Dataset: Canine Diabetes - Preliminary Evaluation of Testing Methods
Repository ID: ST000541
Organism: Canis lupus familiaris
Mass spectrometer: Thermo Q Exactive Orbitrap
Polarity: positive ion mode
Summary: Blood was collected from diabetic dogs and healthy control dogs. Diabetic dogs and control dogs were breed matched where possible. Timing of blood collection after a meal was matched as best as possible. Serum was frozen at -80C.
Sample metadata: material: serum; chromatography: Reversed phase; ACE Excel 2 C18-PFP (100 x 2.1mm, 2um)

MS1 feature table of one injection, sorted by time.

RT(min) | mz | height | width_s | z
0.69 | 79.9897 | 2.5e5 | 3 | -
0.69 | 166.9061 | 2.3e5 | 2 | -
0.69 | 294.8486 | 2.2e5 | 2 | -
0.69 | 536.7126 | 2.2e5 | 1 | -
0.69 | 612.7303 | 2.1e5 | 2 | -
0.69 | 202.0682 | 2.0e5 | 1 | -
0.69 | 284.0011 | 1.8e5 | 1 | -
0.69 | 362.8361 | 1.7e5 | 2 | -
0.69 | 120.0030 | 1.3e6 | 1 | -
0.69 | 214.0559 | 8.0e5 | 1 | -
0.69 | 355.0564 | 6.2e5 | 1 | -
0.69 | 250.8672 | 2.0e5 | 1 | -
0.69 | 230.0292 | 1.8e5 | 1 | -
0.70 | 179.0900 | 1.0e6 | 1 | -
0.70 | 134.0186 | 1.0e6 | 1 | -
0.70 | 154.8801 | 9.0e5 | 2 | -
0.70 | 183.1100 | 4.2e5 | 1 | -
0.70 | 209.0897 | 3.5e5 | 2 | -
0.70 | 237.9720 | 3.0e5 | 1 | -
0.70 | 180.0741 | 2.9e5 | 1 | -
0.70 | 135.0025 | 1.8e5 | 1 | -
0.70 | 150.0134 | 1.3e6 | 2 | -
0.70 | 328.9973 | 9.0e5 | 1 | -
0.70 | 128.0316 | 7.9e5 | 1 | -
0.70 | 156.8771 | 5.7e5 | 2 | -
0.70 | 216.8331 | 4.2e5 | 2 | -
0.70 | 104.9921 | 3.9e5 | 1 | -
0.70 | 556.6408 | 3.3e5 | 2 | -
0.70 | 143.0315 | 2.8e5 | 1 | -
0.70 | 257.9978 | 2.5e5 | 1 | -
0.70 | 430.6956 | 1.4e6 | 1 | -
0.70 | 312.7810 | 1.4e6 | 1 | -
0.70 | 316.7751 | 1.4e6 | 1 | -
0.70 | 140.0679 | 1.3e6 | 2 | -
0.70 | 370.7400 | 1.3e6 | 1 | -
0.70 | 270.7970 | 1.2e6 | 1 | -
0.70 | 212.8386 | 1.1e6 | 2 | -
0.70 | 214.8355 | 1.1e6 | 2 | -
0.70 | 118.0861 | 1.1e6 | 1 | -
0.70 | 162.1600 | 1.1e6 | 1 | -
0.70 | 376.7309 | 1.0e6 | 1 | -
0.70 | 490.6507 | 1.0e6 | 1 | -
0.70 | 274.7904 | 8.5e5 | 1 | -
0.70 | 177.0245 | 8.5e5 | 2 | -
0.70 | 388.7105 | 8.2e5 | 1 | -
0.70 | 434.6892 | 8.0e5 | 1 | -
0.70 | 330.7520 | 7.0e5 | 1 | -
0.70 | 227.9430 | 7.0e5 | 1 | -
0.70 | 488.6536 | 6.5e5 | 1 | -
0.70 | 157.0734 | 6.5e5 | 1 | -
0.70 | 428.6976 | 6.2e5 | 1 | -
0.70 | 390.7072 | 6.1e5 | 1 | -
0.70 | 130.0863 | 6.0e5 | 1 | -
0.70 | 492.6479 | 5.9e5 | 1 | -
0.70 | 446.6685 | 5.2e5 | 1 | -
0.70 | 343.8605 | 4.6e5 | 1 | -
0.70 | 448.6660 | 4.1e5 | 1 | -
0.70 | 70.0648 | 3.8e5 | 1 | -
0.70 | 386.7144 | 3.8e5 | 1 | -
0.70 | 328.7554 | 3.6e5 | 1 | -
0.70 | 171.0164 | 3.4e5 | 1 | -
0.70 | 216.2067 | 3.1e5 | 1 | -
0.70 | 130.0975 | 2.3e5 | 1 | -
0.70 | 492.8441 | 1.3e6 | 1 | -
0.70 | 496.8387 | 1.2e6 | 1 | -
0.70 | 176.1153 | 1.2e6 | 1 | -
0.70 | 380.9211 | 1.0e6 | 1 | -
0.70 | 322.9626 | 8.6e5 | 1 | -
0.70 | 285.9014 | 8.1e5 | 1 | -
0.70 | 306.9561 | 5.5e5 | 1 | -
0.70 | 116.0704 | 5.4e5 | 1 | -
0.70 | 334.9420 | 5.4e5 | 1 | -
0.70 | 185.9599 | 5.4e5 | 2 | -
0.70 | 76.0393 | 5.2e5 | 1 | -
0.70 | 221.9881 | 4.3e5 | 1 | -
0.70 | 345.8570 | 3.6e5 | 1 | -
0.70 | 172.0573 | 3.4e5 | 1 | -
0.70 | 403.8156 | 2.8e5 | 1 | -
0.70 | 364.9150 | 2.7e5 | 1 | -
0.71 | 350.0484 | 1.2e6 | 1 | -
0.71 | 499.0319 | 7.0e5 | 1 | -
0.71 | 287.8997 | 5.6e5 | 1 | -
0.71 | 207.0130 | 5.5e5 | 2 | -
0.71 | 308.9531 | 4.0e5 | 1 | -
0.71 | 229.9406 | 3.6e5 | 1 | -
0.71 | 262.0880 | 3.4e5 | 2 | -
0.71 | 250.9957 | 3.4e5 | 1 | -
0.71 | 316.9843 | 2.4e5 | 1 | -
0.71 | 150.0755 | 1.3e6 | 2 | -
0.71 | 408.0061 | 7.1e5 | 1 | -
0.71 | 221.0633 | 8.3e5 | 2 | -
0.71 | 271.0783 | 6.3e5 | 2 | -
0.71 | 328.0663 | 3.5e5 | 1 | -
0.71 | 149.9990 | 3.1e5 | 1 | -
0.71 | 256.1026 | 2.6e5 | 1 | -
0.72 | 265.0682 | 1.3e6 | 1 | -
0.72 | 114.5621 | 1.2e6 | 1 | -
0.72 | 157.1700 | 9.6e5 | 2 | -
0.72 | 128.0176 | 6.3e5 | 1 | -
0.72 | 349.1208 | 5.4e5 | 2 | -
0.72 | 203.3517 | 5.2e5 | 1 | -
0.72 | 165.0754 | 2.7e5 | 1 | -
0.72 | 365.1048 | 9.0e5 | 1 | -
0.72 | 186.0760 | 7.0e5 | 2 | -
0.72 | 202.7481 | 7.0e5 | 2 | -
0.72 | 183.0855 | 5.1e5 | 2 | -
0.72 | 210.0865 | 5.0e5 | 1 | -
0.72 | 381.0993 | 3.5e5 | 1 | -
0.72 | 73.0283 | 3.2e5 | 1 | -
0.72 | 131.0471 | 2.8e5 | 2 | -
0.72 | 167.0209 | 2.7e5 | 1 | -
0.73 | 115.0387 | 1.1e6 | 2 | -
0.73 | 168.0650 | 9.4e5 | 2 | -
0.73 | 343.1223 | 8.9e5 | 2 | -
0.73 | 289.0905 | 8.7e5 | 2 | -
0.73 | 315.1270 | 8.5e5 | 1 | -
0.73 | 360.1490 | 7.4e5 | 2 | -
0.73 | 224.1128 | 6.8e5 | 3 | -
0.73 | 298.0613 | 6.1e5 | 1 | -
0.73 | 134.0448 | 3.5e5 | 1 | -
0.73 | 294.0019 | 2.8e5 | 1 | -
0.73 | 162.0754 | 2.8e5 | 2 | -
0.73 | 288.0747 | 2.6e5 | 1 | -
0.73 | 101.0708 | 1.4e6 | 2 | -
0.73 | 81.0335 | 6.3e5 | 1 | -
0.73 | 409.1118 | 4.5e5 | 1 | -
0.73 | 91.0388 | 4.4e5 | 2 | -
0.73 | 300.1285 | 4.3e5 | 2 | -
0.73 | 337.1711 | 2.4e5 | 1 | -
0.73 | 247.0594 | 8.4e5 | 1 | -
0.73 | 247.0416 | 8.1e5 | 2 | -
0.73 | 357.1060 | 5.4e5 | 1 | -
0.73 | 290.5771 | 4.9e5 | 2 | -
0.73 | 380.1065 | 4.8e5 | 2 | 2
0.73 | 81.0442 | 2.8e5 | 2 | -
0.74 | 88.0392 | 3.9e5 | 3 | -
0.74 | 154.0475 | 3.5e5 | 3 | -
0.74 | 179.0544 | 2.5e5 | 3 | -
0.74 | 71.0491 | 2.3e5 | 2 | -
0.74 | 246.0622 | 2.3e5 | 1 | -
0.74 | 110.0317 | 2.1e5 | 2 | -
0.74 | 229.0488 | 6.7e5 | 1 | -
0.74 | 273.0776 | 3.3e5 | 1 | -
0.74 | 579.1480 | 1.7e5 | 2 | -
0.74 | 392.1038 | 1.3e6 | 2 | 1
0.74 | 263.0724 | 1.2e6 | 2 | -
0.74 | 407.0744 | 4.5e5 | 2 | -
0.74 | 221.5656 | 3.4e5 | 1 | -
0.74 | 332.1441 | 2.2e5 | 2 | -
0.74 | 234.0966 | 2.0e5 | 2 | -
0.74 | 228.0526 | 1.9e5 | 1 | -
0.75 | 385.1441 | 3.5e5 | 1 | -
0.75 | 219.0472 | 3.1e5 | 1 | -
0.75 | 259.5723 | 2.5e5 | 1 | -
0.75 | 218.1495 | 1.2e6 | 2 | -
0.75 | 263.0845 | 9.0e5 | 2 | -
0.75 | 134.0809 | 8.5e5 | 2 | -
0.75 | 177.1231 | 3.3e5 | 1 | -
0.75 | 445.0855 | 2.8e5 | 2 | -
0.75 | 238.5632 | 2.3e5 | 1 | -
0.75 | 170.9697 | 2.3e5 | 2 | -
0.75 | 207.0970 | 2.0e5 | 1 | -
0.75 | 467.1435 | 1.9e5 | 1 | -
0.75 | 121.5699 | 1.9e5 | 1 | -
0.75 | 244.0784 | 1.4e6 | 2 | -
0.75 | 170.0419 | 1.1e6 | 2 | -
0.75 | 296.0652 | 9.7e5 | 2 | -
0.75 | 468.1405 | 6.7e5 | 2 | 1
0.75 | 83.0215 | 6.3e5 | 4 | -
0.75 | 263.1107 | 6.0e5 | 2 | -
0.75 | 252.1073 | 5.2e5 | 2 | -
0.75 | 274.0892 | 2.3e5 | 2 | -
0.75 | 212.1024 | 2.1e5 | 2 | -
0.75 | 261.0479 | 2.0e5 | 2 | -
0.75 | 175.0820 | 6.3e5 | 2 | -
0.76 | 220.1052 | 7.2e5 | 2 | -
0.76 | 154.1336 | 5.8e5 | 2 | -
0.76 | 102.0660 | 3.5e5 | 3 | -
0.76 | 303.0843 | 2.5e5 | 1 | -
0.76 | 376.0833 | 2.0e5 | 1 | -
0.76 | 205.1540 | 1.4e6 | 1 | 1
0.76 | 149.0265 | 1.3e6 | 2 | -
0.76 | 302.1336 | 1.2e6 | 1 | 1
0.76 | 150.1122 | 9.7e5 | 1 | -
0.76 | 309.1281 | 8.9e5 | 2 | 1
0.76 | 233.1489 | 5.7e5 | 1 | -
0.76 | 178.1071 | 5.7e5 | 2 | -
0.76 | 74.0233 | 4.0e5 | 3 | -
0.76 | 202.0250 | 2.6e5 | 2 | -
0.76 | 186.1235 | 2.6e5 | 1 | -
0.76 | 191.1133 | 2.4e5 | 1 | -
0.76 | 210.9673 | 1.9e5 | 1 | -
0.76 | 161.0919 | 1.9e5 | 2 | -
0.76 | 368.0977 | 1.9e5 | 1 | -
0.76 | 175.0710 | 1.9e5 | 1 | -
0.76 | 353.0800 | 1.1e6 | 1 | 1
0.76 | 261.0103 | 4.1e5 | 2 | -
0.76 | 331.0962 | 3.5e5 | 1 | -
0.76 | 262.0152 | 3.4e5 | 2 | -
0.76 | 325.0547 | 2.2e5 | 2 | -
